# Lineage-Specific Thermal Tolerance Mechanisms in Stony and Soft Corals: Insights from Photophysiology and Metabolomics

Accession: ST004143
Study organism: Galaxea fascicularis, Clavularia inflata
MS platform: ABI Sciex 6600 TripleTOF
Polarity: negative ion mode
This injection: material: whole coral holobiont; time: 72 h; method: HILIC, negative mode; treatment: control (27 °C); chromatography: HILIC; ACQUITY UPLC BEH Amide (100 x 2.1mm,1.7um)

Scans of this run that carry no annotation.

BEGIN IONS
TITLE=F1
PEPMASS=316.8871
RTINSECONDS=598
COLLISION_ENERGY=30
61.988 4
99.926 4
116.929 96
176.895 21
194.906 100
214.915 6
232.927 15
236.868 6
236.882 4
240.913 11
254.870 9
254.888 9
256.962 7
258.917 17
280.854 5
280.885 5
280.907 34
298.850 15
298.890 28
298.910 24
END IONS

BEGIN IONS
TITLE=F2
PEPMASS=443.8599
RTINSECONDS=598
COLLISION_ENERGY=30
42.004 4
61.988 4
78.958 5
80.917 5
257.933 8
318.880 5
334.082 5
340.872 100
343.888 12
358.867 10
358.887 16
377.844 13
381.868 11
389.896 11
407.855 8
407.910 39
425.848 30
425.867 39
END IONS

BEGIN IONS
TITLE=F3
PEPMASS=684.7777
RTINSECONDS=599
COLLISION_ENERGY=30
362.895 5
570.842 27
588.815 6
604.806 35
605.858 9
608.782 13
612.782 9
621.333 13
621.796 29
630.769 58
630.809 75
630.846 9
631.279 10
631.299 10
639.741 10
639.770 10
639.814 26
648.730 19
648.756 39
648.795 100
648.865 16
648.887 7
666.725 20
END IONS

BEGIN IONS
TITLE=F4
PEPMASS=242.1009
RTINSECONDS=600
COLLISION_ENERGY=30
59.015 11
61.987 100
225.150 12
END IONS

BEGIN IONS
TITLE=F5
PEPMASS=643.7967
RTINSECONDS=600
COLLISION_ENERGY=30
223.151 8
223.849 8
225.257 8
226.061 6
226.278 5
466.876 9
563.806 15
563.868 8
571.867 15
581.778 10
589.802 75
589.856 26
590.308 18
598.327 11
598.775 13
598.823 23
607.769 100
607.802 86
607.838 22
607.866 13
607.953 16
625.751 7
625.774 5
625.810 64
END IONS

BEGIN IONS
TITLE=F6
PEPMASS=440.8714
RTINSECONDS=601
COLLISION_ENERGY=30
265.149 54
266.151 7
267.145 28
360.888 4
360.943 4
378.858 11
386.936 5
404.898 9
422.863 100
END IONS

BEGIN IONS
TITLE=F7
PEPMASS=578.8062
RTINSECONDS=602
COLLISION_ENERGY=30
43.001 5
61.990 4
96.958 9
119.947 6
442.884 15
443.871 26
462.820 11
466.864 8
478.810 19
482.833 19
498.777 28
498.799 8
499.796 16
500.810 16
524.765 16
524.823 33
524.851 25
524.870 8
524.895 12
542.747 11
542.770 14
542.809 80
542.835 21
542.897 12
560.767 41
560.804 100
560.843 12
END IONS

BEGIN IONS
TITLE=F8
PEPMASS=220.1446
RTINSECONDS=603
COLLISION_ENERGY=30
59.015 10
61.990 28
121.069 18
148.052 54
149.061 100
154.946 5
205.124 84
220.144 6
END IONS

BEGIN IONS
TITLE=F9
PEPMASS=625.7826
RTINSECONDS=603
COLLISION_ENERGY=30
61.990 11
522.798 12
522.825 50
525.836 16
571.832 27
589.770 39
589.798 28
589.838 51
589.875 30
589.902 21
589.970 17
607.784 100
607.823 9
END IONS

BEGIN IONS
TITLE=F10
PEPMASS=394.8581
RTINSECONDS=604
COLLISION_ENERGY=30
59.015 33
99.924 7
116.928 100
194.905 22
194.917 6
274.880 7
298.882 8
314.849 11
318.890 56
318.927 8
340.863 11
358.826 9
358.844 15
376.853 12
END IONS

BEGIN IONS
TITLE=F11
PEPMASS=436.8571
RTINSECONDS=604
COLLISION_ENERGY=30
318.891 27
320.887 7
340.885 10
352.865 14
374.845 15
400.816 35
400.844 100
400.887 8
418.845 74
END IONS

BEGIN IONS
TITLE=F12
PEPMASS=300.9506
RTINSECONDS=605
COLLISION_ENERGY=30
43.000 32
59.013 14
61.990 9
126.911 7
151.002 8
216.916 20
222.775 5
222.937 7
223.029 9
223.959 11
225.257 10
227.009 12
238.959 12
241.223 7
248.979 100
282.903 64
282.957 84
END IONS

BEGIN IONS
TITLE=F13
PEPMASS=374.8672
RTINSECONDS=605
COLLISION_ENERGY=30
59.014 100
78.920 15
258.915 10
258.927 10
274.874 7
292.888 7
296.862 14
338.902 7
356.841 23
356.852 36
END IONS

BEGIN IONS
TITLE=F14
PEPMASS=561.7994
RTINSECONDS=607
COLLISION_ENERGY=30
265.146 19
266.148 17
403.864 5
412.823 20
422.861 11
423.849 5
440.843 7
465.841 5
467.875 5
478.809 6
479.813 4
481.827 10
483.833 4
485.921 4
499.841 4
507.782 4
525.792 10
525.840 100
525.885 7
543.813 15
END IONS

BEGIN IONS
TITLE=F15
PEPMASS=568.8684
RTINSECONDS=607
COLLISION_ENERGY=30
61.991 7
265.143 13
465.852 18
465.872 100
488.952 7
532.797 10
532.827 7
532.854 14
532.913 33
532.955 10
550.786 10
550.811 31
550.833 17
550.871 7
END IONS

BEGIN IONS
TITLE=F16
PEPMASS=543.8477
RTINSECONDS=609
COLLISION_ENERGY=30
61.989 4
146.966 7
248.972 5
248.989 9
265.145 18
266.152 7
366.178 7
384.878 7
386.874 7
396.862 27
412.834 11
413.802 8
422.859 100
424.850 6
440.818 20
440.875 38
465.881 28
467.879 14
481.808 6
487.852 10
489.920 4
489.940 6
507.767 4
507.785 17
507.816 9
507.831 4
507.858 26
507.883 14
507.915 8
525.825 39
525.850 29
525.868 22
END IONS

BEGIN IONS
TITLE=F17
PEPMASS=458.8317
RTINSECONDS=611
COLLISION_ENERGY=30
374.815 5
378.858 11
396.866 19
422.863 100
440.832 8
END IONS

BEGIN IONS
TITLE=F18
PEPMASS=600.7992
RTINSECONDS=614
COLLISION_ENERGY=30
265.151 25
439.867 13
468.867 4
479.820 5
481.825 9
488.836 9
488.877 18
500.846 6
522.818 52
524.842 14
538.753 5
538.784 10
546.850 24
563.233 5
564.757 40
564.790 100
564.821 10
564.842 7
582.738 15
582.789 88
582.864 15
END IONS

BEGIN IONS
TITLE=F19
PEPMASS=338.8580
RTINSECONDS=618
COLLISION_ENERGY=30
59.015 18
61.989 78
249.980 5
276.880 100
277.876 22
280.921 22
302.888 23
320.842 30
320.896 36
END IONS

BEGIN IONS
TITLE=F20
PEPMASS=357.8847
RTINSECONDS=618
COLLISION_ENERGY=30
61.988 100
258.919 47
END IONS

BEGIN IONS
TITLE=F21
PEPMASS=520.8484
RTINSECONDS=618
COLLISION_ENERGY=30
121.944 19
248.972 22
265.142 61
417.847 11
440.795 47
466.807 30
466.835 100
466.869 7
484.811 15
484.862 23
502.847 15
END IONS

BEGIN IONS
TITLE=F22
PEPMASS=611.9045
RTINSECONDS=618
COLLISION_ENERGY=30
490.905 61
508.920 46
508.934 46
593.844 100
END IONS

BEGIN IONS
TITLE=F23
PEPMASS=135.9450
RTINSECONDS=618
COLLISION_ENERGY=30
109.942 100
END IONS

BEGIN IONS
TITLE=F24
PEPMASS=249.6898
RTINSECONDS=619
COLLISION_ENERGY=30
249.963 50
249.979 100
249.992 50
END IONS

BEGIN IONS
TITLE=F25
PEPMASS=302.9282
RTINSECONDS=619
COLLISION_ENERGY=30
59.013 16
61.989 80
96.958 100
END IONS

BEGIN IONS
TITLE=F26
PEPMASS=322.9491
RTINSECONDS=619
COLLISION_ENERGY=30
59.014 100
265.140 64
304.942 23
END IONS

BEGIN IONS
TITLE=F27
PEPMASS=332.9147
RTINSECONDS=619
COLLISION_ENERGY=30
146.975 4
258.920 100
260.918 71
263.000 42
296.864 13
END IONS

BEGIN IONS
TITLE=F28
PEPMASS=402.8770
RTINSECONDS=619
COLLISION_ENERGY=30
59.012 100
384.857 64
384.887 64
END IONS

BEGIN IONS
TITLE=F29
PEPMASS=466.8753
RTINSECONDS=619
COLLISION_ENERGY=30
319.888 100
363.854 27
END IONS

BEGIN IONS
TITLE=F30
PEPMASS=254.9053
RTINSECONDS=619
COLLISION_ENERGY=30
169.024 73
176.896 100
END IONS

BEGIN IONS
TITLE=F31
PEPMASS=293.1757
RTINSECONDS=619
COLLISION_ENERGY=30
220.150 87
221.156 100
236.098 26
236.109 97
END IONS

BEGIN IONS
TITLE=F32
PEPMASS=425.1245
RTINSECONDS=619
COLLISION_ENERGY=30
61.990 83
146.960 35
275.886 48
362.888 28
388.876 64
388.894 100
END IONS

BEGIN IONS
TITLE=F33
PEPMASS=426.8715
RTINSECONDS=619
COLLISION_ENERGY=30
59.017 100
END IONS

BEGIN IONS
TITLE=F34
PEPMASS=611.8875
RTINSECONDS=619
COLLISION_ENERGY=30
508.849 100
END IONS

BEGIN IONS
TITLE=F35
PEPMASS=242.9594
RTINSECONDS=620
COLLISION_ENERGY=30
43.001 45
61.987 75
112.989 100
END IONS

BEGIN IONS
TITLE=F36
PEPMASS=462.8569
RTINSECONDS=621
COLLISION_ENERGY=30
43.002 7
59.016 24
61.988 22
146.968 28
223.030 11
258.926 29
275.880 17
319.886 100
343.894 76
363.885 29
363.901 63
386.916 51
386.941 10
408.869 21
426.856 32
444.831 55
444.856 81
444.893 33
END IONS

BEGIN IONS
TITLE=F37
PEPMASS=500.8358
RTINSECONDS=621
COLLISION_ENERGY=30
119.944 98
146.969 19
204.931 55
397.882 15
422.876 100
446.884 71
464.859 81
464.881 73
482.812 50
482.829 41
END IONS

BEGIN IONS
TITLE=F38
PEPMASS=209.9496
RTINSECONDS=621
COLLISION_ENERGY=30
61.990 100
END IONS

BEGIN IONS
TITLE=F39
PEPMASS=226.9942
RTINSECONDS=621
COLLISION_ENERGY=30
59.013 33
59.018 100
123.007 48
END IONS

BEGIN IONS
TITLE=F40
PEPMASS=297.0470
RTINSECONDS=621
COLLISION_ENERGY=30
59.014 100
96.960 26
END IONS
